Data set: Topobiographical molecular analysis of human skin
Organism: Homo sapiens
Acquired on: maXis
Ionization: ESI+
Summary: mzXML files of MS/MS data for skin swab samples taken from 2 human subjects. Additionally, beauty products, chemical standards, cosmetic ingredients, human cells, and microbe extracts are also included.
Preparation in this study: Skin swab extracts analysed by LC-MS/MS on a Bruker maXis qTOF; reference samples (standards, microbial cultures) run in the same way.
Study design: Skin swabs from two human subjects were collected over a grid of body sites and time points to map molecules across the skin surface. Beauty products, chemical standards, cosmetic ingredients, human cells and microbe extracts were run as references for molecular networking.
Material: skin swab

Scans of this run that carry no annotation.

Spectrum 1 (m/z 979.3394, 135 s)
        MZ     Height
   153.061          5
   167.073          4
   185.081          5
   186.085          4
   191.043          4
   209.087          4
   238.912          5
   243.150          5
   245.076          5
   289.966          4
   351.161          4
   369.108          3
   387.724          4
   389.107          4
   435.066          4
   496.130          5
   497.200          5
   498.147          4
   498.216          3
   501.159        100
   501.886          5
   502.163         29
   503.158         15
   590.523          5
   719.795          4
   737.720          4
   743.211          4
   821.353          4

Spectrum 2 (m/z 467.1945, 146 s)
        MZ     Height
   107.044          5
   124.993          6
   133.102          6
   143.002          5
   171.005          6
   171.101          6
   181.086          6
   183.062          6
   189.020          5
   195.098          6
   209.112          5
   213.109         10
   214.116          6
   224.011          5
   244.137          5
   250.131          5
   253.137          6
   282.148          6
   288.153          7
   305.140          5
   318.012          6
   341.096          6
   351.216          6
   374.162          6
   430.071          6
   438.115          6
   440.190          5
   467.191        100

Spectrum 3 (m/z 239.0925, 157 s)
        MZ     Height
   120.076          4
   123.077          6
   127.077          4
   129.075          4
   137.060          4
   139.952          6
   149.061          5
   151.151          5
   159.071          8
   161.061          5
   163.144          5
   180.073          5
   196.085          5
   197.072          6
   198.022          5
   201.092          5
   205.201          5
   213.925          5
   219.108          5
   221.116          6
   221.151          5
   221.231          4
   223.110          5
   223.162          5
   237.090          6
   239.089        100

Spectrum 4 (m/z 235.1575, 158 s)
        MZ     Height
    91.054          6
   109.098          4
   120.078          5
   124.045          5
   125.096         20
   126.099          4
   127.084          4
   129.052          9
   134.092          4
   136.126          6
   147.082          6
   155.067         13
   159.071          6
   173.082         29
   174.081          4
   197.114          4
   199.064          5
   207.096          5
   208.018          4
   213.926          5
   216.072          4
   216.163          5
   217.107        100
   217.149          5
   217.204          4
   218.111         29
   219.104          9
   231.034          5

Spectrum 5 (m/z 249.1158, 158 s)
        MZ     Height
   103.058          5
   115.055          4
   116.060          7
   118.077          4
   128.060         18
   129.068         10
   133.063          4
   136.061          4
   142.079          4
   153.088          4
   157.063          8
   159.080         10
   169.075          4
   173.058          4
   188.074          7
   189.092         10
   190.985          5
   199.074          4
   202.060          4
   203.078          4
   204.079          9
   211.095          4
   215.120          4
   216.080          6
   221.086          5
   231.101         17
   232.113          4
   249.112        100

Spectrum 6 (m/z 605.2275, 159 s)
        MZ     Height
   153.022          7
   182.085          8
   184.127          8
   187.073          8
   188.076          9
   195.090          7
   199.064          8
   211.020          7
   213.130          8
   251.116          8
   253.143          8
   257.109          8
   267.148          8
   321.136          8
   356.189          8
   369.118          9
   402.160          8
   425.084          8
   428.168          9
   431.165         12
   432.159          8
   449.178          9
   492.267          8
   495.182          8
   505.169          8
   598.137          8
   601.350          8
   605.220        100

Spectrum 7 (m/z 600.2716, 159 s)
        MZ     Height
   128.063          8
   145.107          7
   159.082         15
   161.092         11
   173.098          6
   187.075         14
   190.060          8
   190.092         11
   201.092         13
   203.070          7
   204.114          7
   205.077          9
   206.090          6
   216.077         10
   219.105          8
   249.112        100
   250.117         41
   265.111          6
   267.119         62
   268.120         12
   308.099          7
   325.171          6
   349.132          7
   381.330          6
   383.102          9
   401.159          9
   443.910          7
   600.278          7

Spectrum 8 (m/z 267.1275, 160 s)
        MZ     Height
   107.048          3
   115.054          6
   116.061          8
   127.053          3
   128.060         10
   129.069          5
   139.053          4
   141.071          5
   142.079          4
   144.059          5
   145.064          5
   159.080          3
   171.048          2
   171.078          3
   173.058          7
   187.076         13
   189.059          2
   189.098          3
   204.079          4
   205.082          3
   207.103          6
   219.105          5
   221.118          6
   227.095          3
   231.106          5
   249.112        100
   250.118          8
   265.141          4

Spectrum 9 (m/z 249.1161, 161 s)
        MZ     Height
    97.068          3
   107.056          3
   115.055         14
   116.063          5
   128.061         11
   129.069          8
   132.056          4
   141.069          6
   144.057          8
   145.061          4
   151.112          4
   155.040          4
   157.067          3
   159.080         13
   173.060          4
   175.074          6
   187.077         12
   189.062          4
   189.091          9
   199.073          5
   201.050          4
   204.080          8
   205.083          4
   219.100          4
   221.118          4
   231.099          6
   233.119          5
   249.112        100

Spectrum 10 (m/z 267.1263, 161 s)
        MZ     Height
    91.056          3
   105.069          4
   107.049          4
   115.055         14
   116.060          4
   128.062          7
   129.069          7
   141.071          5
   142.077          5
   143.048          3
   144.058          3
   145.066          4
   159.081          5
   160.052          4
   161.100          4
   173.057          3
   187.075          5
   189.092          5
   204.082          6
   206.090          4
   207.095          4
   219.103         10
   221.118          3
   231.099          4
   249.113        100
   250.115         15
   251.121          4
   265.143          4

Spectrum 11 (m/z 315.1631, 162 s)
        MZ     Height
   107.049         11
   120.081         20
   122.085          8
   125.057          8
   141.069          9
   149.059         16
   151.039         13
   158.997          8
   159.082          9
   166.085         13
   176.057          7
   202.110          8
   211.077         35
   212.075         12
   216.093          7
   223.066          7
   225.090         16
   237.087         10
   238.093          7
   241.087         15
   247.085          9
   254.121         12
   255.051          8
   279.139        100
   280.140         21
   281.142         10
   295.134         10
   297.148          9

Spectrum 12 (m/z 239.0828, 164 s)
        MZ     Height
   103.057         35
   105.037         19
   111.117         16
   117.056         18
   120.081        100
   121.083         36
   123.081         36
   131.055         19
   139.069         18
   166.087         27
   169.985         18
   179.114         17
   181.078         22
   189.093         21
   191.087         16
   192.103         69
   192.163         20
   193.104         16
   196.969         20
   218.129         20
   219.098         19
   223.134         17
   223.182         21
   237.107         34

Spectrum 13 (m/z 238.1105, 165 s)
        MZ     Height
    91.055          7
   103.054         19
   104.057          7
   105.033          9
   107.087          8
   117.076          6
   118.048          7
   120.081        100
   129.044          8
   146.043          7
   163.073          7
   166.086         27
   174.990          6
   177.076          6
   179.106          6
   180.979          7
   181.123          7
   189.086          7
   191.142          6
   192.102         75
   193.107         15
   194.957          6
   201.098          9
   212.067          6
   219.103         14
   219.211          7
   227.071          8
   236.084          7

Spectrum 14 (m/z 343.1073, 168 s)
        MZ     Height
    97.028          5
   105.032          8
   108.018          6
   109.028          6
   118.126          3
   121.063          3
   123.010          3
   125.024          4
   133.042          3
   138.030          4
   140.045          6
   145.046          4
   153.054          7
   155.073          5
   163.075         10
   164.078          3
   181.050        100
   182.054          7
   185.166          5
   194.078          3
   199.060         13
   213.158          6
   230.062          3
   265.067          5
   297.185          3
   311.186          3
   325.092         18
   326.092          5

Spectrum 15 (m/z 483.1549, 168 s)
        MZ     Height
    95.052          7
    97.064          6
   110.036          6
   123.007          6
   125.060          6
   138.034          6
   138.065          6
   139.042          7
   140.045         10
   151.040         13
   181.050        100
   182.055         10
   199.058         11
   200.067          6
   231.066         24
   239.088         10
   243.097          6
   265.113         15
   267.086          6
   267.160          7
   271.114          6
   283.087          9
   296.152          6
   309.115          6
   313.091          7
   325.088         18
   343.096         15
   344.108          6

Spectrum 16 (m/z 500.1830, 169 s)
        MZ     Height
    97.066          6
   103.022          6
   140.044         12
   151.041          9
   153.054         10
   171.059          5
   181.049        100
   182.053         14
   182.085          6
   183.051          5
   199.057         20
   205.072          5
   207.122          5
   227.080          5
   237.001          5
   239.083          8
   256.125          5
   282.085          7
   283.074          7
   283.149         12
   291.038          7
   325.092         16
   327.102          5
   343.103         49
   428.880          5
   432.102          5
   432.750          5
   466.259          5

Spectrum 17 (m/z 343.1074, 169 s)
        MZ     Height
    96.055          3
    97.028          4
   105.034          5
   109.028          4
   117.035          2
   117.071          3
   123.002          3
   127.039          5
   138.031          6
   140.046          5
   145.050          3
   155.071          9
   163.076          9
   181.050        100
   182.053          9
   185.170          3
   187.068          2
   192.058          3
   199.058          9
   200.065          4
   239.090          4
   260.092          3
   263.082          3
   270.146          3
   291.114          3
   325.092         25
   326.089          8
   341.201          6

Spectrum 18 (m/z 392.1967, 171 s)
        MZ     Height
   109.106          6
   120.081          6
   129.068          5
   138.053          5
   145.047          5
   151.078          8
   160.064         16
   172.063          6
   186.085          7
   188.059          7
   189.066         16
   199.094          8
   206.119          6
   241.089          6
   260.150        100
   261.152         14
   263.109         11
   264.041          6
   274.095          6
   277.089          6
   311.087          5
   347.152          7
   348.127          6
   349.107          6
   353.131          6
   377.315          6
   390.241          8
   392.193         53

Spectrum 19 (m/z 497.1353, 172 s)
        MZ     Height
    97.066          6
   124.047          6
   125.063         11
   132.056          7
   138.030          9
   153.055         10
   154.058          6
   171.067          8
   181.050        100
   182.051         11
   183.052          6
   193.090          7
   194.092          7
   199.060         15
   225.113          7
   237.078          6
   243.018          6
   245.075          8
   280.165          6
   283.146          6
   297.146          6
   317.349          6
   325.091         10
   337.105         13
   339.182          6
   343.099         28
   344.120          7
   378.659          7

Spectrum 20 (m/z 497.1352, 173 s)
        MZ     Height
    93.031          4
   110.036          5
   123.011          4
   125.024          5
   130.030          5
   138.032          4
   140.048         12
   153.052         19
   155.073          6
   168.072          4
   181.049        100
   182.054         16
   183.053          4
   198.056          5
   199.058         11
   200.056          5
   267.160          7
   303.088          5
   309.199          4
   313.106          5
   325.092         27
   333.136          5
   337.106         12
   341.074          5
   343.099         16
   344.101         11
   414.141          5
   420.676          5

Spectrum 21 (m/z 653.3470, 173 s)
        MZ     Height
   105.072         67
   135.926         73
   162.988         61
   181.048        100
   191.029         67
   198.075         67
   203.115         58
   234.111         67
   267.148         61
   285.158         64
   305.151         67
   315.157         70
   323.706         73
   338.037         67
   342.920         76
   345.092         58
   382.188         64
   389.114         52
   420.216         61
   483.082         61
   491.116         58
   495.187         61
   573.176         64
   611.121         58
   617.053         88
   617.952         58
   650.063         91
   650.376         48

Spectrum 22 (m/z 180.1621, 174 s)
        MZ     Height
    97.062          3
   100.991          7
   101.094         14
   104.033          3
   107.071         53
   108.073          4
   113.029          3
   119.053          9
   123.079          3
   126.043          6
   127.006          3
   127.046          3
   128.059          8
   132.061          4
   140.953          3
   141.074          4
   145.102          3
   145.121          5
   147.041          3
   153.065          3
   154.076         26
   157.057          3
   163.028          8
   163.133        100
   164.137         13
   167.060          4
   175.065          7
   178.165          3

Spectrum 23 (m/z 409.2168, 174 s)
        MZ     Height
   111.009          8
   113.028         25
   129.024         20
   131.040         19
   149.047         15
   163.116         11
   167.063         13
   175.062          8
   185.115          8
   193.075         19
   203.073          8
   219.095          9
   227.137          9
   235.067          9
   237.103          8
   241.151          9
   247.085        100
   248.090         17
   249.101          9
   265.093         48
   266.096         10
   330.130          8
   330.173          8
   363.207         16
   364.205          8
   389.185          8
   389.424          8
   407.188         11

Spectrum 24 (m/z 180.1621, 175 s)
        MZ     Height
   101.043          4
   101.097         26
   107.071         71
   108.074          7
   110.971          4
   113.039          5
   117.037          5
   119.054         13
   122.040          4
   126.045         12
   128.059         11
   134.041          5
   141.066          5
   145.017          8
   147.043         17
   149.046          9
   151.076          5
   154.076         27
   157.048          5
   160.093          6
   161.062         12
   162.063         12
   163.028         14
   163.132        100
   164.135         13
   167.058          5
   171.064          5
   175.062          8

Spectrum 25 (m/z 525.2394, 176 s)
        MZ     Height
   122.035         12
   133.067         11
   137.060        100
   138.062         18
   145.073         11
   151.079         18
   163.078         14
   164.083         10
   175.077         13
   181.050         41
   189.091         19
   203.108         16
   221.115         23
   267.157         18
   283.115         49
   285.126         11
   295.132         34
   296.174         11
   327.158         84
   328.160         28
   343.100         26
   345.167         23
   355.102         12
   365.130         28
   369.163         16
   379.193         10
   453.190         13
   523.192         10

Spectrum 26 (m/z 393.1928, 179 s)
        MZ     Height
   100.021         10
   125.097          7
   177.092          7
   179.050          7
   185.115          6
   228.067          9
   231.098          7
   232.117          8
   251.179          8
   261.122          8
   282.095          7
   301.166          8
   313.110          7
   316.129          9
   349.048          7
   352.122          7
   367.146         10
   391.187         13
   393.188        100

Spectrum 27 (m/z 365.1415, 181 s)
        MZ     Height
   111.082          9
   130.096          9
   136.048          9
   149.023          8
   149.063          8
   171.062          8
   178.059          8
   183.092         10
   185.121          8
   192.078          7
   207.079          8
   227.005          9
   231.124          8
   236.139         27
   238.119          8
   241.108          8
   249.082          8
   250.316          8
   303.281          9
   305.220          8
   310.126          6
   312.927          8
   325.687          9
   341.118          8
   362.191          9
   363.115         11
   363.181          6
   365.136        100

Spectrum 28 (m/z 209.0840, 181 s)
        MZ     Height
   105.034          9
   106.042         11
   107.050         22
   107.076          9
   118.040         12
   121.065         12
   122.073          8
   123.080         10
   129.046          9
   131.046         15
   132.062          8
   140.076          8
   145.028         14
   146.038         13
   149.061         37
   151.039          8
   151.068          8
   153.054         15
   155.065          9
   163.075         10
   163.110         13
   166.070          9
   176.046         26
   177.055        100
   178.058         15
   181.088         18
   191.071         71
   194.055         21

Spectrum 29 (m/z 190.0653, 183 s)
        MZ     Height
    97.100         16
    98.105          3
   101.101          6
   102.045          4
   107.086         12
   108.090          5
   109.069          4
   111.078          5
   117.067          9
   125.096        100
   126.100         10
   130.073          5
   131.976          4
   135.080         10
   143.106          5
   153.089          7
   159.046          5
   161.061          4
   166.981          5
   167.978          7
   170.979          4
   171.101         27
   172.108         10
   180.073          5
   185.045          5
   187.063          4
   190.064         11

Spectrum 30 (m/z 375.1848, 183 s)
        MZ     Height
    95.087          6
   101.097          7
   107.086          5
   117.061          5
   125.096         23
   128.063          6
   140.116          5
   147.044          7
   158.991          5
   160.061          5
   167.078          6
   171.102         83
   172.100         10
   177.086         11
   179.070          5
   185.112         37
   186.118          5
   189.112        100
   190.115         11
   193.091          6
   217.084          6
   219.148          6
   225.033          7
   227.058          5
   279.134          6
   313.112          6
   325.293          6
   334.166          5

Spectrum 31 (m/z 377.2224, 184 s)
        MZ     Height
    97.102          6
    98.980          2
   107.084          2
   125.096         10
   135.083          2
   171.102        100
   172.107          8
   173.112          3
   179.069          3
   189.113         77
   190.114          6
   245.069          2
   375.173          3

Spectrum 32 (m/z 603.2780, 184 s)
        MZ     Height
   153.023          4
   171.033          3
   173.061          3
   181.043          3
   189.050          2
   191.042          3
   209.049         16
   210.055          3
   218.087          2
   219.051          2
   227.059         34
   228.062          5
   235.096          4
   245.069         41
   246.072          5
   249.055          3
   255.057          2
   263.080         22
   267.107          2
   413.266          2
   415.163        100
   416.167         20
   417.167          3
   433.175          5
   565.379          2

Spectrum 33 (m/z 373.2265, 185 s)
        MZ     Height
    95.087         11
   106.075          5
   107.086         17
   109.063          7
   109.100         27
   110.104          8
   119.085          7
   121.099          9
   133.101         23
   135.116         30
   137.096         11
   138.095          7
   145.051          5
   149.132          9
   151.149          8
   175.148         20
   179.071          9
   185.115         11
   190.126          7
   191.143         11
   192.144          7
   193.158         62
   194.159          8
   209.118          5
   211.169        100
   212.172         22
   229.104          6
   260.033          6

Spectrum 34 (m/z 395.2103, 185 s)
        MZ     Height
    98.974         48
   162.064         48
   178.080         48
   225.089         52
   233.077         48
   251.188         43
   259.204         45
   264.131         50
   265.037         57
   277.125         43
   289.107         43
   295.115         59
   322.198         55
   338.154         48
   349.186         45
   360.091         61
   375.192         30
   393.145         41
   393.185        100

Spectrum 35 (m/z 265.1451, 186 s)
        MZ     Height
   105.031          8
   115.053          9
   123.079          7
   128.062         13
   135.077          8
   139.034          8
   145.062         13
   146.071          7
   153.093          7
   163.110          7
   165.093         12
   173.060         26
   173.117          7
   184.073          9
   189.141          7
   191.073          8
   191.106         14
   205.083         16
   217.084         10
   225.094          8
   231.130          7
   247.106          8
   249.148         16
   250.150          7
   255.073          8
   256.166          7
   263.124         19
   265.143        100

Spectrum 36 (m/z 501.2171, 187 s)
        MZ     Height
   131.050          8
   131.070         10
   135.040          8
   145.997          8
   158.999          9
   176.107          8
   181.050          8
   182.007          9
   233.117          8
   237.148          8
   247.922          8
   265.085          8
   265.137          9
   267.044          9
   279.978          8
   337.101         25
   338.096         12
   374.208          8
   381.170          8
   416.714          8
   420.150          8
   481.148         10
   498.679          8
   498.741          9
   498.772          9
   499.191          8
   499.248          8
   501.210        100

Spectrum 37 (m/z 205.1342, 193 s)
        MZ     Height
   105.035          8
   105.072          6
   109.063          6
   111.084          7
   118.942          7
   121.100          6
   127.111          6
   128.949          5
   135.945          6
   141.095          6
   145.928          7
   147.081          5
   147.116          7
   149.132          7
   156.074          7
   162.092          6
   163.937          5
   169.086          6
   178.119         74
   179.124          7
   181.005          8
   182.058          7
   182.082          7
   185.102          7
   186.099          7
   186.950          5
   196.125          7
   205.131        100

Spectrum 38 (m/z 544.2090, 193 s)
        MZ     Height
   110.035          5
   125.060         14
   127.040          5
   139.039          8
   140.047         12
   153.056         25
   154.064          6
   155.069          7
   158.092          5
   163.114          6
   177.111          5
   181.050        100
   182.056         15
   183.055          8
   185.081         35
   186.083          5
   199.060         17
   241.068          5
   244.077          5
   275.090         17
   305.182          5
   325.089         14
   337.104         15
   342.147          5
   343.102         37
   344.107         14
   345.105          6
   442.169          6

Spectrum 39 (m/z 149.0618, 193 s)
        MZ     Height
   105.035         44
   106.039          6
   109.100          4
   130.012          6
   132.094          3
   142.017          3
   149.059        100

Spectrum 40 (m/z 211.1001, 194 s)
        MZ     Height
   105.034         36
   106.037          3
   149.060        100
   150.064         15

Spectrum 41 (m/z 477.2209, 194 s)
        MZ     Height
   157.060          9
   161.000          8
   165.074         10
   177.000          9
   189.075          8
   197.068         12
   199.073         12
   205.098         15
   213.091         14
   218.074         13
   223.077         29
   225.089         11
   233.086         13
   234.096         13
   237.093         13
   247.085         10
   250.099         14
   251.109         19
   267.115         13
   267.158          9
   268.096          9
   279.138         78
   280.145         24
   297.148        100
   298.150         22
   315.157          9
   410.109          9
   461.163          9

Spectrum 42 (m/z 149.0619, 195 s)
        MZ     Height
   105.034         42
   106.037          7
   107.048          6
   118.044          4
   130.006          7
   130.968          4
   149.060        100

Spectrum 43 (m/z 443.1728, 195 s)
        MZ     Height
   109.071          5
   120.083          5
   132.971          5
   137.067          5
   153.054          9
   155.103          6
   174.099          6
   177.113          6
   199.118          5
   203.110          5
   207.033          5
   221.135          7
   222.099          5
   233.078        100
   234.079         16
   255.095          6
   273.059          6
   281.077          7
   293.096          6
   307.133          7
   363.127          5
   388.691          5
   393.089          5
   399.132          6
   406.750          8
   423.188          6
   441.246         12
   443.175          7

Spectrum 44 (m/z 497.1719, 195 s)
        MZ     Height
   108.021         12
   110.070          6
   123.046         11
   125.015          7
   125.059         20
   139.040          7
   141.056         12
   151.040        100
   152.042         20
   153.054         26
   169.048         42
   170.056          6
   185.081         34
   186.089          7
   187.063          7
   219.060          6
   253.068         10
   267.174          7
   271.108          7
   280.155          6
   295.081         33
   297.150         11
   298.168          8
   313.092         59
   314.093         11
   315.154         12
   373.094          6
   476.767          7

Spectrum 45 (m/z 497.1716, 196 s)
        MZ     Height
    98.046          8
   108.021          8
   125.058         16
   134.094          8
   135.077          8
   151.040        100
   152.044         30
   153.053         20
   154.060         20
   167.104          8
   169.049         46
   170.054         15
   173.125          7
   185.079         29
   209.109          8
   233.160          8
   239.084         14
   251.128          8
   253.070          9
   279.133         10
   295.085         18
   311.192          8
   313.093         79
   314.094          8
   375.101          8
   430.145          8
   441.249          8
   495.261         11

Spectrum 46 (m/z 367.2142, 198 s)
        MZ     Height
   125.008          9
   126.093          8
   137.062          8
   153.051          8
   171.109         10
   175.150          8
   177.090          8
   192.111          8
   223.092          9
   232.105         10
   243.102          8
   247.068          9
   251.124         52
   267.162         15
   288.154          9
   293.135          9
   294.073          9
   296.147          8
   302.102          9
   309.167         12
   317.069          8
   331.189          8
   341.133         10
   342.088         10
   350.237         11
   365.135         73
   365.192         20
   367.210        100

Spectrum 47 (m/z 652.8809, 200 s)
        MZ     Height
    95.048         28
   107.048         29
   121.067         35
   133.089         28
   134.111         27
   140.076         27
   177.111         27
   225.074         44
   298.189         28
   319.108         34
   329.170         32
   379.221         30
   393.202         34
   522.606         29
   552.313         30
   591.364         34
   602.067         28
   615.735         29
   620.357         30
   630.085         29
   630.824         28
   630.869         33
   633.358         29
   642.905         52
   644.362         53
   644.850         58
   650.400        100
   650.897         80

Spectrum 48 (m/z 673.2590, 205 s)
        MZ     Height
    99.049          6
   123.044          6
   131.082          6
   140.041          8
   151.119          6
   173.094          7
   178.092          7
   181.051        100
   182.055          8
   183.039          7
   199.060         15
   228.118          6
   251.078          6
   254.023          6
   259.073          6
   287.173          6
   313.089         12
   331.151         11
   343.101         21
   344.101         12
   369.141          6
   421.170          9
   439.176          7
   471.201          8
   492.814          6
   512.619          7
   555.561          8
   655.230          6

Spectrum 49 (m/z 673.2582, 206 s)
        MZ     Height
   125.057          6
   127.037          9
   137.061          9
   151.040         22
   152.044          9
   153.055         12
   181.049        100
   182.053         18
   236.145          6
   248.082          7
   253.158          7
   287.122          9
   313.090         12
   314.099         12
   325.091          8
   331.152         13
   332.154          6
   339.109          6
   343.103         26
   344.116          8
   345.107          8
   351.175          7
   355.150          8
   409.155          6
   423.167          6
   439.192          6
   556.981          7
   670.914          6

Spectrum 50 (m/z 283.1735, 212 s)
        MZ     Height
    93.071          3
   103.052          3
   107.050        100
   108.053         14
   125.096          3
   130.080          4
   133.065         18
   147.080          5
   148.084          3
   157.159          4
   161.099          4
   167.145          6
   176.080          4
   181.193          3
   185.152          3
   189.127         22
   199.087          4
   205.058          4
   207.139          5
   207.182          3
   210.169          3
   211.075          6
   213.090          3
   223.091          6
   243.230          4
   266.119          4
   267.191          3
   281.153          7

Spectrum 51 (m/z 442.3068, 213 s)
        MZ     Height
   103.075         10
   117.088          5
   123.079          6
   129.092         10
   130.093          6
   143.093          7
   147.046          6
   147.103         21
   159.096          5
   191.124         10
   205.141          6
   217.149          6
   219.069          6
   227.107          7
   239.995          6
   251.100          6
   252.059          5
   261.170         16
   283.188          7
   307.182          7
   330.115          6
   339.125          9
   341.184          5
   355.113          5
   405.236          6
   425.273         15
   426.277          6
   442.301        100
